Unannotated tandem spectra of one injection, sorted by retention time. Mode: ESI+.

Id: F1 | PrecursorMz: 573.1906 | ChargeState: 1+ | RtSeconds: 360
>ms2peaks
70.0659:0.05
113.0215:0.03
173.0922:0.06
208.0585:0.06
209.0618:0.02
226.0686:0.20
227.0723:0.10
286.1760:0.05
298.0897:1.00
299.0930:0.96
END

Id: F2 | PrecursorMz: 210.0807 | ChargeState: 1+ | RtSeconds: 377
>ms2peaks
70.0658:0.05
72.0451:0.18
74.0607:0.04
123.0113:0.30
127.0869:0.04
166.0533:0.31
166.0854:0.05
184.0639:0.43
194.0483:1.00
194.0811:0.08
END

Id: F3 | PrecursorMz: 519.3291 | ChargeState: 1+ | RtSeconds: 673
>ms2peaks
81.0704:1.00
91.0547:0.74
93.0705:0.85
95.0860:1.00
97.1017:0.86
105.0703:0.74
107.0855:0.98
119.0857:0.90
485.3284:0.80
503.3367:0.88
END

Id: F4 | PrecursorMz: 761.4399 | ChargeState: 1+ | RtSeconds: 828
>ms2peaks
81.0704:0.09
156.0397:0.07
169.0472:0.11
236.1494:0.10
237.1097:0.13
676.5474:0.13
701.4535:0.51
717.4496:0.08
719.4720:0.32
745.4483:1.00
END

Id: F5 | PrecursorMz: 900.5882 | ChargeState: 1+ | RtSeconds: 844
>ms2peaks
79.0549:0.15
81.0705:0.13
91.0548:0.12
93.0704:0.09
95.0859:0.09
107.0859:0.08
109.1019:0.11
121.1015:0.06
414.1970:0.06
900.5878:1.00
END

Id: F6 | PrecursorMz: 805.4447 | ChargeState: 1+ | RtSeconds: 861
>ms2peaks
81.0706:1.00
86.0969:0.61
89.0604:0.54
95.0858:0.84
146.9816:0.90
439.4911:0.42
446.2513:0.42
446.7253:0.43
493.3448:0.40
622.4809:0.51
END

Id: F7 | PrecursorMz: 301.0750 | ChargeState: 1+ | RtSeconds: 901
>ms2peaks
76.0401:0.02
123.0420:0.03
260.0503:0.10
261.1210:0.02
301.0755:1.00
END

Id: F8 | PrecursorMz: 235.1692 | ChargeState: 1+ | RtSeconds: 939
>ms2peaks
84.9602:1.00
105.0703:0.42
120.0808:0.81
126.0552:0.41
138.0553:0.66
161.0656:0.39
162.1364:0.51
190.1671:0.40
194.0803:0.39
230.9561:0.73
END

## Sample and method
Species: Streptomyces clavuligerus
Study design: Streptomyces clavuligerus wild type and strains overexpressing frr, rpsL or rpsL variants (K88E, L90K, R94G) were grown on solid media and extracted with methanol or ethyl acetate. Untargeted LC-MS/MS and molecular networking were used to find specialized metabolites, including ones from silent gene clusters.
This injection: genotype: wild type; strain: ATCC 27064
Title: Streptomyces clavuligerus Lab
Accession: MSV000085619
